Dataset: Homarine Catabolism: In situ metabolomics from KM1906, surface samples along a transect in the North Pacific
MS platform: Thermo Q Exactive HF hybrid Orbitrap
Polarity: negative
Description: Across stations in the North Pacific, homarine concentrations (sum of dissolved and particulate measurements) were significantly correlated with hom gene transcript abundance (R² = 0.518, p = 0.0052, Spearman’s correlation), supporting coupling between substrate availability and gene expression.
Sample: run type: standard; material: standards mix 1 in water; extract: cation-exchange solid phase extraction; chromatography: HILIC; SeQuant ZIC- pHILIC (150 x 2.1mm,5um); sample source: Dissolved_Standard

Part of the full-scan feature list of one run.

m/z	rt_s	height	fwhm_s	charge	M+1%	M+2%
203.056	1088	7.3e4	28	-	-	-
127.050	1088	6.4e4	8	-	-	-
225.089	1088	5.5e4	8	-	-	-
318.858	1089	2.5e5	11	-	-	-
138.970	1089	7.2e4	15	-	-	-
125.899	1089	7.1e4	42	-	-	-
227.050	1089	1.0e5	31	-	-	-
175.024	1089	6.2e4	7	-	-	-
199.007	1089	5.3e4	9	-	-	-
199.097	1090	5.7e4	6	-	-	-
189.040	1090	5.7e4	12	-	-	-
151.039	1090	5.3e4	6	-	-	-
145.097	1092	1.4e5	13	-	-	-
313.811	1092	9.7e4	105	-	-	-
233.924	1092	5.7e4	8	-	-	-
74.024	1093	7.0e4	17	-	-	-
159.011	1093	5.9e4	14	-	-	-
228.050	1093	5.6e4	6	-	-	-
160.892	1094	7.2e4	8	-	-	-
112.998	1095	7.1e4	29	-	-	-
226.875	1096	1.2e5	20	-	-	-
217.108	1096	8.5e4	43	-	-	-
118.926	1096	7.1e4	15	-	-	-
260.874	1096	6.6e4	4	-	-	-
227.129	1096	6.2e4	15	-	-	-
203.128	1096	6.1e4	6	-	-	-
396.866	1096	5.4e4	6	-	-	-
177.040	1097	8.2e4	19	-	-	-
384.834	1097	6.9e4	21	-	-	-
149.046	1097	6.4e4	9	-	-	-
110.043	1097	6.1e4	4	-	-	-
231.124	1097	5.8e4	14	-	-	-
199.134	1098	6.4e4	18	-	-	-
314.886	1098	5.5e4	6	-	-	-
96.976	1099	3.8e5	4	-	-	-
320.896	1099	1.2e5	22	-	-	-
311.169	1099	8.2e4	40	-	-	-
110.024	1099	5.4e4	7	-	-	-
316.848	1100	8.3e4	20	-	-	-
128.034	1100	5.8e4	13	-	-	-
